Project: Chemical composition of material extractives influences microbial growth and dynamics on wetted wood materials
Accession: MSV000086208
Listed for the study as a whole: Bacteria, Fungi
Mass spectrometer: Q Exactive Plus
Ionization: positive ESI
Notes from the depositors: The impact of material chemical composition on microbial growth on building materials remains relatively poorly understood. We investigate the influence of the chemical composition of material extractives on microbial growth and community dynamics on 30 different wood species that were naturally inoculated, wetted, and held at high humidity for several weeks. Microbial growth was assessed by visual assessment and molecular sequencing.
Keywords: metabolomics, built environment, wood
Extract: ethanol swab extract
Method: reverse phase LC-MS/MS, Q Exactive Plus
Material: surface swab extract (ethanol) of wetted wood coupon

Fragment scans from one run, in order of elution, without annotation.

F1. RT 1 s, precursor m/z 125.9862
- main peaks (>20%): 84.9596 / 81.0698 / 67.9350
- other peaks (<20%): 109.1009 / 109.0284 / 108.9614 / 85.9453 / 84.9375 / 79.0542 / 56.9649

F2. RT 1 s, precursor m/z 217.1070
- main peaks (>20%): 217.1063 / 173.0806 / 155.0700 / 111.0439 / 83.0490
- other peaks (<20%): 176.9845 / 158.9736 / 132.9945 / 130.9786 / 69.0698

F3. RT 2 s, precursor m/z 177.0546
- main peaks (>20%): 149.0232 / 128.9506 / 113.9636 / 96.9609
- other peaks (<20%): 150.0267 / 141.9585 / 135.9451 / 117.9347 / 114.9716 / 97.9688

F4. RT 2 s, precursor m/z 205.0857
- main peaks (>20%): 163.9402 / 149.0234 / 145.9297 / 135.9453 / 128.9509 / 113.9638 / 96.9611
- other peaks (<20%): 105.9346 / 73.9450 / 55.9347

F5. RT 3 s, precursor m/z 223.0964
- main peaks (>20%): 149.0230 / 141.9583 / 113.9635 / 97.9686
- other peaks (<20%): 177.0542 / 159.9686 / 150.0265 / 137.9638 / 127.9791 / 72.9370

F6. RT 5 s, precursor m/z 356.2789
- main peaks (>20%): 249.1846 / 177.0908 / 176.1193 / 161.0958 / 118.0775
- other peaks (<20%): 250.1883 / 175.1114 / 162.0995 / 160.1244 / 159.0803

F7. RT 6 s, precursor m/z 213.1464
- main peaks (>20%): 131.9296
- other peaks (<20%): 213.1452 / 154.9665 / 149.9404 / 131.9508 / 125.9864 / 113.9638 / 113.9403 / 90.9032 / 84.9595

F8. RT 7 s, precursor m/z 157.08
- main peaks (>20%): 157.0834 / 115.9639 / 113.9636 / 111.9682 / 95.9733 / 72.9371
- other peaks (<20%): 114.9655 / 106.9918 / 78.9969 / 56.9650

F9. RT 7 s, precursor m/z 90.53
- main peaks (>20%): 72.9371 / 56.9650
- other peaks (<20%): 86.9526 / 79.0178 / 77.9984 / 72.0806 / 70.9803 / 70.0126 / 65.0386 / 61.0074

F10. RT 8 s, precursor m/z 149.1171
- main peaks (>20%): 132.0035 / 130.9663 / 121.0283 / 113.9637 / 73.0647 / 59.0493
- other peaks (<20%): 131.9299 / 122.0190 / 104.0087 / 89.9398

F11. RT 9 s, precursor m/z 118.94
- main peaks (>20%): 115.9640 / 113.9635 / 91.0542 / 72.9371 / 56.9424
- other peaks (<20%): 102.0129 / 90.9477 / 78.9991 / 75.0260 / 74.9527

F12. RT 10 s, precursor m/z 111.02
- main peaks (>20%): 90.9476 / 88.0041 / 87.0039 / 78.9988 / 77.9986 / 72.9370 / 70.0126 / 68.9934 / 61.0074 / 56.9650

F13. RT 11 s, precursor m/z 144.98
- main peaks (>20%): 122.0191 / 121.9661 / 104.0086 / 103.9555 / 84.9596
- other peaks (<20%): 126.9718 / 100.1121 / 100.0756 / 85.9454 / 62.9292

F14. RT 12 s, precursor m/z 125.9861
- main peaks (>20%): 85.9453 / 84.9596 / 81.0698 / 67.9349
- other peaks (<20%): 109.1009 / 109.0280 / 108.9615 / 84.9374 / 79.0539 / 72.9371

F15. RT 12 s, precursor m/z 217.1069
- main peaks (>20%): 217.1066 / 176.9843 / 173.0808 / 158.9740 / 155.0702 / 111.0440 / 83.0491
- other peaks (<20%): 132.9946 / 130.9788 / 101.0596

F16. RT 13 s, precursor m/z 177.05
- main peaks (>20%): 149.0231 / 141.9584 / 128.9505 / 113.9635 / 96.9608
- other peaks (<20%): 135.9449 / 117.9346 / 114.9715 / 97.9686 / 72.9371

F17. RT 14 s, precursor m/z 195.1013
- main peaks (>20%): 113.9636
- other peaks (<20%): 163.0752 / 154.9669 / 126.9721 / 113.9405 / 109.9587 / 108.9613 / 85.9455 / 81.0334 / 72.9371

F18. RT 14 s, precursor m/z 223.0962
- main peaks (>20%): 149.0231 / 141.9585 / 113.9636 / 97.9686
- other peaks (<20%): 177.0545 / 159.9688 / 150.0265 / 137.9640 / 127.9791 / 72.9371

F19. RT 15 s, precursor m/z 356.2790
- main peaks (>20%): 249.1847 / 177.0908 / 176.1193 / 161.0959
- other peaks (<20%): 250.1875 / 175.1117 / 162.0994 / 160.1238 / 159.0804 / 118.0775

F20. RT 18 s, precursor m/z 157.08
- main peaks (>20%): 157.0835 / 115.9640 / 113.9636 / 111.9682 / 95.9733
- other peaks (<20%): 139.9630 / 114.9656 / 74.9377 / 72.9371 / 70.9417

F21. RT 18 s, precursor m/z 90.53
- main peaks (>20%): 72.9371 / 56.9650
- other peaks (<20%): 79.0178 / 72.0807 / 70.9803 / 70.0125 / 65.0387 / 61.0074 / 51.0474

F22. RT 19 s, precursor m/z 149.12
- main peaks (>20%): 132.0034 / 130.9663 / 121.0284 / 113.9636 / 89.9398 / 73.0647 / 72.9371 / 59.0493
- other peaks (<20%): 131.9295 / 104.0084

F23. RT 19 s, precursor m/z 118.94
- main peaks (>20%): 115.9637 / 113.9634 / 91.0541 / 72.9371 / 56.9424
- other peaks (<20%): 102.0130 / 90.9476 / 88.0040 / 78.9985 / 75.0258

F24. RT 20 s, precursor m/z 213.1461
- main peaks (>20%): 154.9671 / 131.9297 / 84.9597
- other peaks (<20%): 213.1465 / 131.9505 / 126.9718 / 113.9638 / 113.9402 / 110.9769 / 108.9613

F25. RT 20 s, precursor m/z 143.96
- main peaks (>20%): 103.9554 / 84.9595
- other peaks (<20%): 126.9720 / 122.0190 / 121.9660 / 108.9613 / 104.0086 / 97.1009 / 70.0126 / 62.9291

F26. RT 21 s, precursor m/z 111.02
- main peaks (>20%): 90.9475 / 88.0041 / 87.0039 / 78.9988 / 77.9986 / 72.9370 / 70.0125 / 68.9934 / 61.0074 / 56.9650

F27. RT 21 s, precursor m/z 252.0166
- main peaks (>20%): 212.0372 / 149.0231 / 120.0567 / 113.9636
- other peaks (<20%): 189.0216 / 163.0752 / 152.0462 / 115.9592 / 101.0596 / 59.0493

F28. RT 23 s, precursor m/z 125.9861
- main peaks (>20%): 108.9614 / 89.9399 / 85.9454 / 84.9596 / 81.0698 / 67.9349
- other peaks (<20%): 109.1009 / 109.0284 / 84.9374 / 72.9372

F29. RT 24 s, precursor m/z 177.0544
- main peaks (>20%): 149.0232 / 141.9585 / 128.9506 / 113.9636 / 96.9609
- other peaks (<20%): 135.9451 / 117.9347 / 114.9715 / 97.9687 / 72.9370

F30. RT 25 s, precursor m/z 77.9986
- main peaks (>20%): 63.9978 / 61.0109
- other peaks (<20%): 64.8482 / 62.9900 / 62.0184 / 61.4421 / 57.3590 / 56.9648

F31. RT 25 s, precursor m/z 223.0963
- main peaks (>20%): 149.0231 / 141.9584 / 113.9635 / 97.9686
- other peaks (<20%): 177.0543 / 159.9686 / 150.0264 / 137.9639 / 127.9789 / 72.9370

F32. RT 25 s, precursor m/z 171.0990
- main peaks (>20%): 130.9662 / 129.9587 / 89.9398 / 72.9370
- other peaks (<20%): 128.9504 / 113.9636 / 112.9557 / 99.9478 / 96.9609 / 88.9318

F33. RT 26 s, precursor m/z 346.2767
- main peaks (>20%): 304.2294 / 286.2190 / 75.0259
- other peaks (<20%): 287.2213 / 242.2288 / 235.8696 / 230.2110 / 117.0728 / 93.0364 / 89.0415

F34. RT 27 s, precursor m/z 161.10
- main peaks (>20%): 113.9636 / 97.9687
- other peaks (<20%): 141.9585 / 133.0647 / 118.0317 / 114.9653 / 99.9690 / 84.9596 / 72.9371 / 56.9424

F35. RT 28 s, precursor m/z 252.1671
- main peaks (>20%): 212.0360 / 149.0231 / 120.0566 / 113.9634
- other peaks (<20%): 189.0204 / 163.0752 / 152.0463 / 144.9948 / 121.0601 / 59.0492

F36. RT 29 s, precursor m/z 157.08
- main peaks (>20%): 157.0834 / 115.9639 / 113.9636 / 111.9682 / 95.9733
- other peaks (<20%): 139.9632 / 106.9919 / 74.9376 / 72.9370 / 70.9418

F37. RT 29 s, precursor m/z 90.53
- main peaks (>20%): 72.9371 / 56.9650
- other peaks (<20%): 79.0176 / 72.0807 / 70.9804 / 70.0126 / 65.0386 / 61.0073 / 60.0489 / 55.0542

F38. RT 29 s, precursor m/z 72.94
- main peaks (>20%): 72.9369 / 55.0544
- other peaks (<20%): 66.2350 / 66.0002 / 57.0475 / 56.6358

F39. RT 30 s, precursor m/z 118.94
- main peaks (>20%): 115.9640 / 113.9636 / 91.0541 / 88.0042 / 72.9371 / 56.9424
- other peaks (<20%): 90.9476 / 75.0260 / 74.9527 / 56.9648

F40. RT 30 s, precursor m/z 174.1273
- main peaks (>20%): 174.1273 / 155.9744 / 133.9265 / 132.0034 / 131.9294 / 113.9636
- other peaks (<20%): 132.9583 / 130.9665 / 126.9555 / 94.9654

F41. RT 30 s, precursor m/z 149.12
- main peaks (>20%): 132.0035 / 130.9664 / 121.0284 / 113.9637 / 89.9398 / 73.0648 / 59.0494
- other peaks (<20%): 131.9298 / 104.0086 / 72.9370

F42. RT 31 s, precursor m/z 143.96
- main peaks (>20%): 103.9555 / 84.9596
- other peaks (<20%): 126.9722 / 122.0191 / 121.9661 / 104.0086 / 85.9453 / 70.0126 / 62.9291 / 61.0075

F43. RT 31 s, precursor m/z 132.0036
- main peaks (>20%): 115.9639 / 113.9635 / 72.9370
- other peaks (<20%): 127.9792 / 117.9593 / 90.9476 / 89.0018 / 88.0041 / 79.9965 / 78.9988

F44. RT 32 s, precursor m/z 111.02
- main peaks (>20%): 90.9475 / 89.0018 / 88.0041 / 87.0039 / 78.9988 / 77.9986 / 72.9370 / 70.0125 / 61.0074 / 56.9650

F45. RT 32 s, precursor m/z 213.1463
- main peaks (>20%): 213.1459 / 154.9665 / 131.9296 / 113.9635 / 84.9596
- other peaks (<20%): 131.9510 / 126.9721 / 125.9863 / 113.9404 / 108.9613

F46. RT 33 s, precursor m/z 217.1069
- main peaks (>20%): 217.1064 / 173.0805 / 155.0699 / 111.0438 / 83.0490
- other peaks (<20%): 176.9842 / 158.9735 / 132.9944 / 130.9787 / 69.0698

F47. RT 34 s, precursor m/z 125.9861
- main peaks (>20%): 109.1013 / 108.9614 / 89.9398 / 85.9453 / 84.9596 / 81.0698 / 67.9349
- other peaks (<20%): 84.9376 / 81.0333 / 72.9370

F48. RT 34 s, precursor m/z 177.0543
- main peaks (>20%): 149.0231 / 128.9506 / 113.9635 / 96.9608
- other peaks (<20%): 150.0265 / 141.9584 / 135.9452 / 117.9346 / 114.9714 / 97.9687

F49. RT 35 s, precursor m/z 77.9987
- main peaks (>20%): 63.9979 / 61.0109
- other peaks (<20%): 74.4027 / 62.0185 / 59.0324 / 56.9649

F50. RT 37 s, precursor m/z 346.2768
- main peaks (>20%): 304.2300 / 286.2193 / 75.0260
- other peaks (<20%): 287.2235 / 242.2297 / 230.2116 / 117.0730 / 93.0365 / 89.0416 / 76.0253

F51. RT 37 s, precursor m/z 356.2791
- main peaks (>20%): 249.1844 / 177.0908 / 176.1194 / 161.0958
- other peaks (<20%): 250.1886 / 175.1118 / 162.0999 / 160.1242 / 159.0799 / 118.0778

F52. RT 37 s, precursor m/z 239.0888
- main peaks (>20%): 239.0883 / 163.0748 / 105.0333 / 59.0494
- other peaks (<20%): 198.0209 / 193.9295 / 162.9694 / 113.9634 / 95.0855 / 91.0543

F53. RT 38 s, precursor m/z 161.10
- main peaks (>20%): 113.9635 / 97.9686 / 84.9596
- other peaks (<20%): 141.9585 / 133.0646 / 118.0318 / 114.9655 / 99.9690 / 72.9370 / 56.9425

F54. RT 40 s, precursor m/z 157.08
- main peaks (>20%): 157.0835 / 115.9640 / 113.9635 / 111.9682 / 95.9732 / 74.9376
- other peaks (<20%): 106.9918 / 78.9968 / 72.9370 / 70.9418

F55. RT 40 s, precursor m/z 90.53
- main peaks (>20%): 72.9370 / 56.9650
- other peaks (<20%): 79.0176 / 72.0807 / 72.0444 / 70.9804 / 70.0125 / 65.0386 / 62.9579 / 61.0074

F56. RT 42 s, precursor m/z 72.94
- main peaks (>20%): 72.9370 / 55.0543

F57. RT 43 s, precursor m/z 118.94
- main peaks (>20%): 115.9639 / 91.0542 / 72.9370 / 56.9425
- other peaks (<20%): 118.9427 / 113.9634 / 90.9477 / 88.0041 / 75.0257 / 74.9525

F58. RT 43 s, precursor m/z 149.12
- main peaks (>20%): 132.0034 / 130.9663 / 121.0282 / 113.9635 / 89.9398 / 73.0647 / 59.0493
- other peaks (<20%): 131.9297 / 104.0085 / 72.9370

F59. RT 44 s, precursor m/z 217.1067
- main peaks (>20%): 217.1064 / 173.0806 / 155.0700 / 111.0438 / 83.0490
- other peaks (<20%): 176.9844 / 158.9737 / 130.9789 / 101.0597 / 69.0697

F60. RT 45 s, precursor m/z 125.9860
- main peaks (>20%): 108.9611 / 89.9399 / 85.9452 / 84.9596 / 84.9375 / 81.0698 / 67.9349
- other peaks (<20%): 109.1008 / 109.0284 / 72.9369

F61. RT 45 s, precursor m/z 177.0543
- main peaks (>20%): 149.0230 / 128.9504 / 113.9635 / 96.9608
- other peaks (<20%): 141.9584 / 135.9451 / 117.9346 / 114.9713 / 97.9687 / 55.9346

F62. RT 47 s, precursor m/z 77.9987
- main peaks (>20%): 63.9978 / 61.0109
- other peaks (<20%): 73.2525 / 71.6271 / 56.9649

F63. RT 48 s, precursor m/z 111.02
- main peaks (>20%): 88.0041 / 87.0039 / 79.9964 / 79.0177 / 78.9988 / 77.9986 / 72.9370 / 70.0125 / 61.0074 / 56.9650

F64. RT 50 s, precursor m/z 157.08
- main peaks (>20%): 157.0835 / 115.9640 / 111.9682 / 106.9918 / 97.9912 / 95.9733 / 78.9969 / 74.9376 / 56.9650
- other peaks (<20%): 70.9417

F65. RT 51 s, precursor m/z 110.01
- main peaks (>20%): 79.0177 / 72.9370 / 70.0125 / 61.0074 / 56.9650
- other peaks (<20%): 88.0041 / 87.0039 / 78.9989 / 77.9987 / 68.9935

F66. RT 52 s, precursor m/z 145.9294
- main peaks (>20%): 128.9505 / 128.0191 / 111.0095 / 110.0086 / 105.9537 / 96.9608 / 88.9525 / 84.9596 / 82.0136 / 72.9370

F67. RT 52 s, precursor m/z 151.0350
- main peaks (>20%): 128.0191 / 110.0085 / 82.0136 / 68.9821
- other peaks (<20%): 135.1013 / 111.0094 / 100.0242 / 89.0595 / 86.9926 / 73.0647

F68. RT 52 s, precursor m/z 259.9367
- main peaks (>20%): 219.0537 / 191.0588 / 173.0483 / 129.0222
- other peaks (<20%): 219.8973 / 218.9494 / 200.9372 / 199.9413 / 147.0327 / 84.9596

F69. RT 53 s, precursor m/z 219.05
- main peaks (>20%): 219.0536 / 191.0588 / 173.0483 / 147.0326 / 129.0221
- other peaks (<20%): 174.0519 / 161.0119 / 84.9960 / 84.9595 / 56.9650

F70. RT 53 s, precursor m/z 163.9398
- main peaks (>20%): 86.9558 / 84.9596 / 82.0137
- other peaks (<20%): 146.9962 / 118.9426 / 100.9910 / 100.0243 / 86.9638 / 85.9630 / 74.9528

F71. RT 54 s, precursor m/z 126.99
- main peaks (>20%): 84.9596
- other peaks (<20%): 110.0086 / 96.0330 / 91.0226 / 86.9926 / 85.9629 / 82.0177 / 82.0136 / 68.9821 / 56.9650

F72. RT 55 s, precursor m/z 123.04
- main peaks (>20%): 70.0126 / 61.0075 / 56.9651
- other peaks (<20%): 86.9927 / 86.0256 / 82.0137 / 79.0178 / 77.0204 / 70.9805 / 68.9822

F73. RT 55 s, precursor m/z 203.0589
- main peaks (>20%): 175.0812 / 161.0119 / 145.0171 / 84.9596
- other peaks (<20%): 125.9861 / 115.0066 / 100.9908 / 99.9690 / 98.9752 / 56.9651

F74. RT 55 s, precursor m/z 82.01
- main peaks (>20%): 82.0137 / 71.0291 / 62.0240
- other peaks (<20%): 58.9979 / 56.9650 / 53.0187

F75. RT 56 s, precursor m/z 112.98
- main peaks (>20%): 84.9596 / 81.0141 / 72.9371 / 72.0089 / 71.9402 / 70.0126 / 63.0039 / 61.0074 / 60.9578 / 56.9650

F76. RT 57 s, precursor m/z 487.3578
- main peaks (>20%): 232.9285 / 214.9172
- other peaks (<20%): 344.8760 / 230.8905 / 218.9120 / 186.9231 / 174.9002 / 159.1939 / 158.9275 / 84.9597

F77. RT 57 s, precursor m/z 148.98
- main peaks (>20%): 84.9596
- other peaks (<20%): 145.0171 / 130.9663 / 112.0062 / 105.0385 / 96.0330 / 88.9525 / 87.0278 / 73.0647 / 71.9518

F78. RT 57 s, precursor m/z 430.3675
- main peaks (>20%): 232.9277 / 218.9099 / 214.9174
- other peaks (<20%): 214.9382 / 198.9406 / 186.9228 / 158.9278 / 115.1230 / 98.9839 / 84.9596

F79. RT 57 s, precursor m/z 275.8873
- main peaks (>20%): 216.9508 / 216.9174 / 215.9210 / 214.9173 / 198.9396 / 186.9224 / 84.9596
- other peaks (<20%): 232.9285 / 158.9276 / 157.0499

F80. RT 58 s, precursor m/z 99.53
- main peaks (>20%): 70.0126 / 61.0074 / 56.9650
- other peaks (<20%): 86.0255 / 82.0137 / 79.0178 / 77.0203 / 70.9804

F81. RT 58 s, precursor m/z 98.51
- main peaks (>20%): 70.0126 / 61.0074 / 56.9650
- other peaks (<20%): 86.0255 / 79.0178 / 77.0204 / 72.9372 / 70.9804

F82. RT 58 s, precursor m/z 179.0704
- main peaks (>20%): 161.0118 / 97.9912 / 84.9595 / 56.9650
- other peaks (<20%): 133.0170 / 125.9861 / 115.0063 / 113.9636 / 101.9496 / 70.9803

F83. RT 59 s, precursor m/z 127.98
- main peaks (>20%): 110.0087 / 96.0332 / 91.0227 / 86.9927 / 82.0177 / 82.0136 / 68.9822 / 56.9651
- other peaks (<20%): 105.0384 / 100.9910

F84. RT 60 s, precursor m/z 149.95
- main peaks (>20%): 128.0190 / 110.0085 / 84.9595 / 82.0136
- other peaks (<20%): 132.9980 / 132.0034 / 114.9874 / 100.0242 / 86.9926 / 68.9821

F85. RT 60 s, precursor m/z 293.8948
- main peaks (>20%): 234.8835 / 230.8897 / 214.9174 / 206.8890 / 186.9227 / 178.8941 / 157.0495 / 84.9596
- other peaks (<20%): 216.9210 / 215.9207

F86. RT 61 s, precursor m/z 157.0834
- main peaks (>20%): 157.0834 / 56.9650
- other peaks (<20%): 115.9641 / 111.9682 / 110.0712 / 110.0083 / 98.9753 / 97.9911 / 95.9734 / 84.9597

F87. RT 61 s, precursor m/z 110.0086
- main peaks (>20%): 79.0177 / 70.0125 / 61.0074 / 56.9650
- other peaks (<20%): 88.0230 / 86.0256 / 77.9987 / 77.0202 / 72.9370 / 70.9804

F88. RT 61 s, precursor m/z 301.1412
- main peaks (>20%): 218.9101 / 214.9173 / 198.8897 / 190.9155 / 84.9596
- other peaks (<20%): 301.1388 / 236.9203 / 232.9285 / 219.8974 / 186.9226

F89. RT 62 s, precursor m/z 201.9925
- main peaks (>20%): 161.0119 / 130.0079 / 115.0065 / 84.9596 / 78.9970
- other peaks (<20%): 162.9492 / 141.9582 / 113.9634 / 102.0130 / 56.9650

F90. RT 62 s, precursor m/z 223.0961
- main peaks (>20%): 149.0233
- other peaks (<20%): 190.9442 / 182.9020 / 177.0546 / 150.0266 / 141.9585 / 140.9616 / 113.9637 / 97.9689 / 84.9596

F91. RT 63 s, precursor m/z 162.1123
- main peaks (>20%): 84.9595
- other peaks (<20%): 162.1122 / 125.9861 / 103.0388 / 85.9630 / 60.0809

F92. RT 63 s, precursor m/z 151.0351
- main peaks (>20%): 128.0191 / 110.0086 / 82.0137 / 68.9821
- other peaks (<20%): 132.9981 / 114.9875 / 111.0094 / 100.0242 / 86.9926 / 83.0143

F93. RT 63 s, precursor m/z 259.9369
- main peaks (>20%): 219.0539 / 218.9490 / 217.9518 / 200.9371 / 199.9411 / 191.0591 / 173.0484 / 84.9596
- other peaks (<20%): 219.8973 / 129.0220

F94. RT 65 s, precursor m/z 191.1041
- main peaks (>20%): 125.9861 / 110.0085 / 105.9628 / 84.9595
- other peaks (<20%): 149.9524 / 132.9026 / 128.0189 / 102.0128 / 85.9630 / 59.0493

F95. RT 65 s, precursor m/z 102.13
- main peaks (>20%): 102.1276 / 84.9596 / 70.0125 / 61.0074 / 56.9650
- other peaks (<20%): 79.0177 / 74.0963 / 70.9803 / 60.9578 / 58.0653

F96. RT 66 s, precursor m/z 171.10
- main peaks (>20%): 171.0989 / 88.9524 / 84.9595
- other peaks (<20%): 130.9662 / 130.0076 / 125.9861 / 112.0061 / 111.0094 / 109.9585 / 71.9519

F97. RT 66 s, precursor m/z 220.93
- main peaks (>20%): 130.0078 / 90.9765
- other peaks (<20%): 203.0581 / 175.0638 / 162.9494 / 150.9819 / 148.0186 / 131.0112 / 84.9596 / 78.9968

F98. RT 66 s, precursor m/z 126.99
- main peaks (>20%): 84.9596
- other peaks (<20%): 110.0086 / 100.0242 / 96.0331 / 86.9926 / 85.9630 / 82.0177 / 82.0136 / 68.9822 / 56.9650

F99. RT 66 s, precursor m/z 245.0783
- main peaks (>20%): 245.0800 / 203.0595 / 112.0504 / 84.9596
- other peaks (<20%): 221.9313 / 186.9226 / 162.9492 / 157.0533 / 105.0337 / 70.0652

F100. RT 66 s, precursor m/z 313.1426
- main peaks (>20%): 248.8999 / 230.8896 / 202.8948 / 174.8999 / 149.0231 / 91.0541 / 84.9596
- other peaks (<20%): 220.9054 / 192.9104 / 156.8899

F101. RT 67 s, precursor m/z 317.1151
- main peaks (>20%): 230.8889 / 214.9174 / 84.9595
- other peaks (<20%): 248.9002 / 234.9338 / 234.8859 / 232.9278 / 206.8879 / 186.9227 / 178.8943

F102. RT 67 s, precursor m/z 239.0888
- main peaks (>20%): 239.0883 / 163.0750 / 105.0333 / 84.9598
- other peaks (<20%): 232.9335 / 198.9421 / 198.0446 / 179.0916 / 90.9766 / 59.0493

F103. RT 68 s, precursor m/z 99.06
- main peaks (>20%): 82.0286 / 70.0126 / 61.0074 / 56.9650
- other peaks (<20%): 83.0319 / 79.0178 / 77.0202 / 72.9371 / 71.0603 / 70.9804

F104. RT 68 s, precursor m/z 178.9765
- main peaks (>20%): 162.9490 / 161.0118 / 147.0440 / 141.9583 / 113.9635 / 97.9911 / 97.9684 / 84.9596 / 78.9968 / 56.9650

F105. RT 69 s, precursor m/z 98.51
- main peaks (>20%): 82.0287 / 70.0126 / 61.0075 / 56.9650
- other peaks (<20%): 87.0040 / 81.0698 / 79.0178 / 72.9371 / 71.0604 / 70.9805

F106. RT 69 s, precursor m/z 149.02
- main peaks (>20%): 149.0231 / 84.9596 / 84.0443
- other peaks (<20%): 132.0034 / 130.9664 / 121.0282 / 89.9398 / 88.9524 / 73.0647 / 59.0493

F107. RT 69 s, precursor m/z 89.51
- main peaks (>20%): 56.9650
- other peaks (<20%): 84.9595 / 79.0177 / 72.0807 / 72.0443 / 70.9804 / 70.0126 / 61.0286 / 61.0075 / 60.9578

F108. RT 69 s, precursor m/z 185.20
- main peaks (>20%): 185.2009 / 125.9860 / 84.9595
- other peaks (<20%): 143.9586 / 139.9874 / 117.9795 / 115.9639 / 114.9561 / 99.9689 / 98.9612

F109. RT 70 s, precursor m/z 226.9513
- main peaks (>20%): 167.0705 / 163.9399 / 145.9294 / 143.9588 / 128.9507 / 99.9692 / 90.9765 / 84.9596
- other peaks (<20%): 117.9799 / 96.9607

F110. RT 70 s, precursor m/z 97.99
- main peaks (>20%): 82.0286 / 56.9650
- other peaks (<20%): 90.9476 / 87.0038 / 81.0699 / 77.9987 / 72.9371 / 71.0603 / 70.0125 / 55.0181

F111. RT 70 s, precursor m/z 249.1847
- main peaks (>20%): 161.0959 / 118.0776 / 115.1229
- other peaks (<20%): 190.9446 / 186.0075 / 176.1197 / 174.8999 / 162.0990 / 160.1245 / 84.9596

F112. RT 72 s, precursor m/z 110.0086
- main peaks (>20%): 79.0178 / 77.9987 / 72.9371 / 70.0126 / 61.0075 / 56.9650
- other peaks (<20%): 88.0041 / 87.0039 / 78.9989 / 77.0202

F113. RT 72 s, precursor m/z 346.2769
- main peaks (>20%): 304.2297 / 286.2191 / 75.0260
- other peaks (<20%): 305.2334 / 287.2221 / 242.2291 / 230.2115 / 213.1460 / 117.0728 / 93.0364

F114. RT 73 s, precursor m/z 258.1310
- main peaks (>20%): 258.1306 / 171.0625 / 155.0676
- other peaks (<20%): 172.0661 / 155.1175 / 144.1017 / 129.1387 / 85.0283 / 76.0392 / 69.0333

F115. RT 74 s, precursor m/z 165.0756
- main peaks (>20%): 147.0650 / 85.0283 / 83.0490 / 69.0335
- other peaks (<20%): 165.0761 / 118.9425 / 111.0438 / 99.0440 / 73.0647 / 61.0285

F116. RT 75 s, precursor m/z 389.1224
- main peaks (>20%): 206.0723 / 206.0465 / 205.0680
- other peaks (<20%): 389.1256 / 267.0391 / 237.0056 / 225.0555 / 221.0330 / 207.0736 / 207.0454

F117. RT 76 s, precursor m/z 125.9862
- main peaks (>20%): 84.9595 / 81.0697 / 69.0335
- other peaks (<20%): 109.1008 / 109.0282 / 105.0203 / 98.9753 / 96.0149 / 89.9398 / 81.0333

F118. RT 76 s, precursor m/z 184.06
- main peaks (>20%): 184.0636 / 104.1069 / 69.0335
- other peaks (<20%): 147.0650 / 129.0544 / 113.9636 / 111.0438 / 99.0440 / 85.0283 / 83.0490
